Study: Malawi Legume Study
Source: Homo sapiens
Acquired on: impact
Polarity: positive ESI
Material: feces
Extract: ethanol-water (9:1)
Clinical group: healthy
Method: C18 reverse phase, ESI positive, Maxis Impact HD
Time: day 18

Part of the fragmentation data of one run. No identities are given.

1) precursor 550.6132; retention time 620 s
++++, >50% at m/z 298.350.
+++, 20-50% at m/z 299.344 / 296.330.
++, 5-20% at m/z 548.462 / 548.308 / 547.434 / 534.530 / 533.261 / 530.344 / 511.976 / 505.180 / 476.197 / 459.372 / 436.450 / 374.287 / 325.142 / 280.241 / 266.267 / 210.220 / 183.146 / 147.119 / 132.983.

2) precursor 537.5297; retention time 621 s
++++, >50% at m/z 537.534 / 282.278.
+++, 20-50% at m/z 299.308 / 264.265.
++, 5-20% at m/z 520.528 / 425.256 / 334.921 / 311.287 / 300.302 / 284.276 / 283.280 / 281.296 / 274.264 / 272.267 / 268.265 / 266.278 / 256.252 / 254.242 / 252.298 / 228.232 / 97.104 / 83.051.

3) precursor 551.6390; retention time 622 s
++++, >50% at m/z 551.632.
+++, 20-50% at m/z 298.342.
++, 5-20% at m/z 549.154 / 300.282 / 182.043.
+, <5% at m/z 537.526 / 536.570 / 490.532 / 480.996 / 445.277 / 443.326 / 413.292 / 338.251 / 314.278 / 299.339 / 298.296 / 296.304 / 293.297 / 268.264 / 173.133 / 98.018 / 94.058.

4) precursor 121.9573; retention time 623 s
++++, >50% at m/z 103.942 / 98.951.

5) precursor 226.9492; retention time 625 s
++++, >50% at m/z 158.963 / 90.978.
++, 5-20% at m/z 202.998 / 108.990.
+, <5% at m/z 143.957 / 135.996 / 132.966.

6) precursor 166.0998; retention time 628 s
++++, >50% at m/z 166.096 / 124.087.
++, 5-20% at m/z 151.008 / 148.084 / 142.978 / 126.166 / 125.077 / 83.063.

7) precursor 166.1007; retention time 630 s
++++, >50% at m/z 166.098 / 124.086.
++, 5-20% at m/z 134.086 / 125.071 / 107.060.
+, <5% at m/z 149.949 / 141.064 / 137.967 / 121.975 / 84.049.

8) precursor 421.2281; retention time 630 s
++++, >50% at m/z 421.234.
+++, 20-50% at m/z 321.142.
++, 5-20% at m/z 419.381 / 419.295 / 419.226 / 363.166 / 327.968 / 324.209 / 314.989 / 251.023 / 249.104 / 226.952 / 221.052 / 220.098 / 218.916 / 205.083 / 203.038 / 164.992 / 146.981.

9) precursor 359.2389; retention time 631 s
++++, >50% at m/z 359.238.
++, 5-20% at m/z 357.259 / 357.187.
+, <5% at m/z 357.293 / 339.072 / 330.073 / 323.315 / 318.987 / 313.985 / 299.102 / 293.981 / 293.047 / 290.949 / 234.997 / 229.040 / 222.985 / 205.046 / 192.919 / 163.053 / 158.946 / 154.989 / 90.979.
